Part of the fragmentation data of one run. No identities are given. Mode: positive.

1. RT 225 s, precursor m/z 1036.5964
```text
| 344.1827 | 100.0 |
| 926.4910 | 30.6 |
| 583.3234 | 30.3 |
| 345.1872 | 19.1 |
| 227.1035 | 15.8 |
| 927.5059 | 11.4 |
| 584.3259 | 9.1 |
| 751.4334 | 8.5 |
| 454.2373 | 7.9 |
| 472.2502 | 7.8 |
| 245.1098 | 7.5 |
| 455.2622 | 5.8 |
| 585.3298 | 5.4 |
| 410.9269 | 5.3 |
| 1032.6244 | 5.1 |
| 473.2400 | 4.5 |
| 247.1313 | 4.4 |
| 472.3040 | 4.4 |
| 473.2806 | 4.1 |
| 574.3514 | 3.5 |
| 555.3360 | 3.3 |
| 230.1125 | 3.3 |
| 261.1168 | 3.2 |
| 326.1741 | 3.1 |
| 229.1225 | 3.1 |
| 566.3210 | 3.1 |
| 573.3514 | 3.0 |
| 638.3412 | 3.0 |
```

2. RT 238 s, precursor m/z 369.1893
```text
| 369.1901 | 100.0 |
| 367.1250 | 13.3 |
| 147.0466 | 5.6 |
| 145.0265 | 5.3 |
| 265.0948 | 5.1 |
```

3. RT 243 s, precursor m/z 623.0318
```text
| 623.0322 | 100.0 |
| 540.0062 | 94.2 |
| 477.9899 | 32.5 |
| 558.0151 | 31.0 |
| 393.9709 | 20.2 |
| 475.9935 | 18.2 |
| 455.9867 | 17.2 |
| 415.9727 | 14.5 |
| 413.9779 | 13.5 |
| 541.0089 | 10.1 |
| 331.9543 | 8.2 |
| 351.9614 | 6.7 |
| 457.9828 | 5.3 |
| 289.9441 | 4.6 |
| 291.9374 | 4.0 |
| 353.9590 | 4.0 |
```

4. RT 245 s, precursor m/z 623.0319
```text
| 623.0319 | 100.0 |
| 540.0060 | 97.7 |
| 477.9899 | 42.1 |
| 558.0164 | 33.0 |
| 475.9931 | 24.3 |
| 393.9710 | 17.7 |
| 455.9884 | 17.7 |
| 415.9716 | 15.1 |
| 413.9769 | 13.2 |
| 541.0096 | 9.5 |
| 331.9536 | 8.9 |
| 351.9611 | 8.6 |
| 289.9443 | 7.8 |
| 457.9825 | 7.3 |
| 353.9559 | 6.1 |
| 478.9882 | 4.1 |
```

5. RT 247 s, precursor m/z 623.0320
```text
| 623.0310 | 100.0 |
| 540.0065 | 95.3 |
| 477.9894 | 36.1 |
| 558.0176 | 33.4 |
| 475.9951 | 19.8 |
| 455.9876 | 18.1 |
| 393.9706 | 17.4 |
| 415.9744 | 12.8 |
| 413.9784 | 10.7 |
| 541.0121 | 10.2 |
| 331.9550 | 7.0 |
| 351.9631 | 6.4 |
| 289.9444 | 5.4 |
| 457.9834 | 4.9 |
| 333.9518 | 4.7 |
```

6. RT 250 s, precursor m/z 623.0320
```text
| 623.0315 | 100.0 |
| 540.0063 | 80.7 |
| 477.9897 | 33.8 |
| 558.0160 | 29.8 |
| 475.9933 | 18.0 |
| 393.9724 | 16.0 |
| 455.9868 | 14.8 |
| 415.9709 | 12.3 |
| 413.9771 | 12.0 |
| 541.0090 | 11.0 |
| 331.9550 | 8.8 |
| 351.9605 | 7.2 |
| 457.9828 | 5.2 |
| 289.9434 | 4.8 |
| 353.9571 | 4.1 |
```

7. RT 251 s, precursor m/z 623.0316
```text
| 623.0316 | 100.0 |
| 540.0056 | 86.7 |
| 477.9883 | 31.7 |
| 558.0167 | 30.8 |
| 393.9719 | 19.0 |
| 475.9943 | 19.0 |
| 455.9874 | 14.0 |
| 413.9777 | 13.5 |
| 415.9725 | 12.5 |
| 541.0096 | 11.7 |
| 331.9551 | 9.0 |
| 351.9594 | 5.8 |
| 395.9663 | 5.1 |
| 353.9556 | 4.8 |
| 289.9445 | 4.4 |
| 478.9896 | 4.1 |
| 269.9374 | 4.1 |
```

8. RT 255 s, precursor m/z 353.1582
```text
| 353.1582 | 100.0 |
| 119.0856 | 5.7 |
| 123.0817 | 5.6 |
| 168.9638 | 5.0 |
```

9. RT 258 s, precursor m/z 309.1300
```text
| 147.0442 | 100.0 |
| 209.1168 | 34.4 |
| 119.0499 | 20.4 |
| 225.0899 | 15.5 |
| 153.0544 | 14.5 |
| 131.0504 | 10.6 |
| 309.1328 | 10.4 |
| 148.0452 | 9.9 |
| 237.1151 | 7.0 |
| 191.1049 | 6.3 |
| 149.0970 | 5.8 |
| 121.0326 | 4.7 |
| 111.0430 | 4.3 |
| 188.9695 | 4.2 |
| 199.1146 | 4.1 |
| 125.0590 | 4.1 |
```

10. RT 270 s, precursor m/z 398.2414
```text
| 398.2408 | 100.0 |
| 164.9315 | 5.0 |
| 133.9705 | 4.6 |
```

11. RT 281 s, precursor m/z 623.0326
```text
| 623.0326 | 100.0 |
| 540.0060 | 76.9 |
| 477.9906 | 31.7 |
| 558.0167 | 27.2 |
| 475.9930 | 17.2 |
| 455.9879 | 14.5 |
| 393.9728 | 14.4 |
| 413.9784 | 12.4 |
| 415.9730 | 10.7 |
| 541.0099 | 9.6 |
| 331.9552 | 6.8 |
| 351.9614 | 4.9 |
| 289.9442 | 3.9 |
| 291.9390 | 3.7 |
```

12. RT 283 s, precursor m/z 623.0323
```text
| 623.0336 | 100.0 |
| 540.0064 | 88.4 |
| 477.9887 | 33.6 |
| 558.0178 | 32.8 |
| 475.9932 | 19.5 |
| 455.9882 | 15.8 |
| 393.9709 | 12.3 |
| 413.9793 | 11.4 |
| 415.9737 | 11.2 |
| 331.9537 | 10.3 |
| 541.0081 | 9.0 |
| 351.9594 | 6.8 |
| 457.9837 | 5.2 |
| 353.9568 | 4.8 |
| 289.9447 | 4.7 |
| 333.9499 | 3.9 |
```

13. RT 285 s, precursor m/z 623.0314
```text
| 623.0327 | 100.0 |
| 540.0060 | 92.7 |
| 477.9888 | 37.0 |
| 558.0160 | 36.5 |
| 393.9722 | 22.6 |
| 475.9934 | 21.7 |
| 455.9883 | 19.5 |
| 415.9733 | 14.1 |
| 413.9767 | 13.5 |
| 541.0085 | 9.5 |
| 331.9553 | 9.0 |
| 351.9606 | 8.3 |
| 289.9446 | 6.7 |
| 457.9850 | 6.1 |
| 353.9572 | 5.8 |
| 125.9915 | 4.7 |
| 291.9400 | 4.6 |
| 478.9874 | 4.4 |
| 287.9506 | 4.2 |
| 395.9670 | 4.1 |
| 329.9583 | 4.0 |
```

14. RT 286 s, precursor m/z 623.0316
```text
| 623.0316 | 100.0 |
| 540.0066 | 91.1 |
| 477.9897 | 35.9 |
| 558.0175 | 33.5 |
| 475.9944 | 20.2 |
| 393.9712 | 18.3 |
| 455.9871 | 15.9 |
| 413.9752 | 15.4 |
| 415.9725 | 14.0 |
| 541.0081 | 10.1 |
| 331.9538 | 9.1 |
| 351.9633 | 6.8 |
| 457.9836 | 5.8 |
| 353.9550 | 5.1 |
| 289.9430 | 4.7 |
| 291.9376 | 4.2 |
| 559.0197 | 3.7 |
```

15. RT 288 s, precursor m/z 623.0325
```text
| 623.0319 | 100.0 |
| 540.0063 | 96.5 |
| 477.9903 | 34.6 |
| 558.0161 | 33.7 |
| 475.9935 | 19.8 |
| 455.9888 | 18.5 |
| 393.9705 | 15.4 |
| 413.9780 | 13.2 |
| 415.9743 | 13.0 |
| 541.0085 | 10.5 |
| 331.9539 | 9.6 |
| 351.9611 | 7.6 |
| 289.9437 | 6.8 |
| 457.9851 | 5.4 |
| 333.9507 | 4.2 |
| 395.9663 | 4.1 |
| 373.9663 | 3.9 |
```

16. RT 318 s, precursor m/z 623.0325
```text
| 623.0325 | 100.0 |
| 540.0060 | 97.6 |
| 477.9900 | 37.9 |
| 558.0166 | 31.9 |
| 475.9930 | 19.0 |
| 393.9713 | 16.1 |
| 455.9872 | 14.0 |
| 415.9724 | 13.4 |
| 413.9763 | 11.5 |
| 541.0091 | 11.2 |
| 331.9550 | 8.3 |
| 351.9604 | 7.5 |
| 289.9435 | 6.4 |
| 457.9842 | 4.7 |
| 395.9653 | 4.2 |
```

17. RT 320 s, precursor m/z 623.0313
```text
| 623.0325 | 100.0 |
| 540.0065 | 96.4 |
| 558.0172 | 36.0 |
| 477.9893 | 33.6 |
| 475.9946 | 18.8 |
| 393.9723 | 14.9 |
| 415.9764 | 13.6 |
| 455.9886 | 12.5 |
| 541.0096 | 10.4 |
| 413.9779 | 9.9 |
| 331.9553 | 9.6 |
| 351.9615 | 7.2 |
| 289.9427 | 5.9 |
| 457.9851 | 5.6 |
| 478.9897 | 4.5 |
| 353.9586 | 4.0 |
| 329.9596 | 3.9 |
```

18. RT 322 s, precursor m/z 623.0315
```text
| 540.0060 | 100.0 |
| 623.0323 | 99.0 |
| 477.9887 | 37.2 |
| 558.0162 | 32.8 |
| 475.9942 | 25.2 |
| 393.9728 | 23.0 |
| 455.9878 | 17.4 |
| 415.9729 | 16.7 |
| 413.9771 | 14.2 |
| 541.0068 | 8.9 |
| 331.9562 | 8.2 |
| 351.9598 | 7.5 |
| 289.9425 | 7.4 |
| 457.9827 | 6.4 |
| 353.9557 | 5.5 |
| 291.9399 | 5.3 |
| 395.9658 | 4.6 |
| 478.9920 | 4.5 |
| 287.9493 | 4.1 |
| 333.9475 | 3.9 |
```

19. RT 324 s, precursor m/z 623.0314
```text
| 623.0326 | 100.0 |
| 540.0063 | 99.5 |
| 477.9884 | 42.6 |
| 558.0172 | 35.9 |
| 475.9930 | 23.3 |
| 455.9879 | 19.6 |
| 393.9708 | 17.0 |
| 413.9775 | 15.0 |
| 415.9726 | 12.6 |
| 351.9612 | 9.8 |
| 541.0102 | 9.8 |
| 331.9555 | 9.2 |
| 457.9839 | 7.9 |
| 289.9447 | 6.6 |
| 478.9898 | 5.5 |
| 353.9562 | 4.8 |
| 395.9680 | 4.4 |
| 269.9379 | 4.1 |
```

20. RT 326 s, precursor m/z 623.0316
```text
| 623.0320 | 100.0 |
| 540.0057 | 89.9 |
| 477.9913 | 36.3 |
| 558.0168 | 31.5 |
| 475.9936 | 19.6 |
| 393.9707 | 14.9 |
| 413.9772 | 14.6 |
| 455.9896 | 14.0 |
| 415.9726 | 12.5 |
| 541.0079 | 10.7 |
| 331.9558 | 9.1 |
| 289.9445 | 7.1 |
| 457.9812 | 5.5 |
| 351.9616 | 5.1 |
| 353.9564 | 4.5 |
| 395.9662 | 4.2 |
| 559.0195 | 3.6 |
```

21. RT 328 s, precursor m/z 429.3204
```text
| 429.3197 | 100.0 |
| 324.3265 | 19.4 |
| 261.1335 | 3.3 |
```

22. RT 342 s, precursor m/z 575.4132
```text
| 575.4128 | 100.0 |
| 107.9674 | 11.4 |
| 519.2584 | 11.4 |
| 572.0196 | 5.5 |
| 497.2826 | 4.9 |
| 520.2750 | 4.8 |
| 307.1017 | 3.9 |
```

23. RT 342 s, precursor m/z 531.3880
```text
| 531.3855 | 100.0 |
| 363.1712 | 17.7 |
| 307.1105 | 15.8 |
| 419.2364 | 7.3 |
| 251.0462 | 5.0 |
| 364.1747 | 3.8 |
| 107.9662 | 3.7 |
| 135.1170 | 2.1 |
| 325.1150 | 1.8 |
| 349.1784 | 1.8 |
```

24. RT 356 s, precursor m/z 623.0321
```text
| 623.0320 | 100.0 |
| 540.0065 | 83.6 |
| 477.9893 | 40.5 |
| 558.0183 | 32.8 |
| 475.9954 | 22.9 |
| 455.9886 | 15.2 |
| 393.9708 | 14.6 |
| 415.9746 | 12.6 |
| 541.0085 | 11.8 |
| 413.9771 | 9.3 |
| 331.9554 | 8.5 |
| 351.9611 | 7.6 |
| 457.9839 | 6.5 |
| 353.9583 | 5.1 |
| 478.9826 | 4.4 |
| 289.9429 | 4.3 |
| 395.9689 | 4.2 |
| 290.9288 | 4.1 |
```

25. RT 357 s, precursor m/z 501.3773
```text
| 501.3764 | 100.0 |
| 107.9683 | 10.7 |
| 498.2789 | 7.7 |
| 137.0582 | 3.8 |
| 162.0487 | 3.7 |
| 499.2988 | 3.7 |
```

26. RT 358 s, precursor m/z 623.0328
```text
| 623.0320 | 100.0 |
| 540.0068 | 82.1 |
| 477.9910 | 34.1 |
| 558.0169 | 27.5 |
| 475.9948 | 19.1 |
| 393.9706 | 16.4 |
| 455.9865 | 14.1 |
| 413.9796 | 12.7 |
| 415.9728 | 11.9 |
| 541.0094 | 8.4 |
| 331.9536 | 7.3 |
| 457.9805 | 5.2 |
| 351.9612 | 5.0 |
| 289.9441 | 4.9 |
| 353.9554 | 4.2 |
```

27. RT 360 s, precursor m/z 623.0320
```text
| 623.0320 | 100.0 |
| 540.0056 | 82.4 |
| 477.9902 | 32.5 |
| 558.0172 | 26.2 |
| 475.9923 | 17.1 |
| 393.9699 | 15.4 |
| 455.9861 | 13.2 |
| 415.9722 | 11.3 |
| 413.9762 | 9.7 |
| 331.9548 | 7.4 |
| 541.0104 | 7.2 |
| 351.9609 | 5.7 |
| 353.9559 | 4.6 |
| 289.9429 | 4.5 |
| 291.9386 | 3.9 |
| 457.9835 | 3.8 |
| 373.9652 | 3.8 |
```

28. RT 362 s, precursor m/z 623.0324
```text
| 623.0328 | 100.0 |
| 540.0056 | 87.8 |
| 477.9895 | 38.3 |
| 558.0168 | 33.5 |
| 393.9713 | 20.5 |
| 475.9936 | 19.0 |
| 455.9883 | 16.5 |
| 415.9737 | 14.2 |
| 413.9763 | 13.3 |
| 541.0099 | 11.2 |
| 351.9602 | 8.2 |
| 331.9547 | 8.1 |
| 353.9572 | 5.6 |
| 457.9818 | 5.6 |
| 289.9446 | 5.2 |
| 311.9489 | 4.3 |
| 291.9397 | 4.2 |
| 373.9645 | 3.9 |
```

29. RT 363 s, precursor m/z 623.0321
```text
| 623.0314 | 100.0 |
| 540.0063 | 83.6 |
| 558.0162 | 30.4 |
| 477.9898 | 29.8 |
| 393.9714 | 20.4 |
| 475.9930 | 18.3 |
| 455.9870 | 12.5 |
| 415.9723 | 12.1 |
| 413.9782 | 10.4 |
| 541.0098 | 8.9 |
| 331.9544 | 8.1 |
| 351.9610 | 7.4 |
| 457.9813 | 5.7 |
| 289.9421 | 5.3 |
| 290.9274 | 4.2 |
| 353.9549 | 4.1 |
```

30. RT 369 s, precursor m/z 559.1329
```text
| 559.1333 | 100.0 |
| 107.9682 | 10.9 |
| 519.2638 | 7.8 |
| 358.0685 | 7.5 |
| 357.0686 | 6.4 |
| 251.1275 | 6.1 |
| 135.0002 | 4.7 |
| 162.0479 | 4.1 |
| 223.0671 | 4.1 |
| 327.2342 | 4.0 |
```

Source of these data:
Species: Akkermansia muciniphila
Acquired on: impact HD
Preparation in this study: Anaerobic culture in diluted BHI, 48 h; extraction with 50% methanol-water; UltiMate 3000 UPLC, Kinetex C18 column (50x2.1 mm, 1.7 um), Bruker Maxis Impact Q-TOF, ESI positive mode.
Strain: ATCC BAA-835
Treatment: reference chemical compound mix
Setting: anaerobic
Material: bacterial culture
Extract: methanol-water (1:1)
Medium: diluted BHI
Time: 48 h
Data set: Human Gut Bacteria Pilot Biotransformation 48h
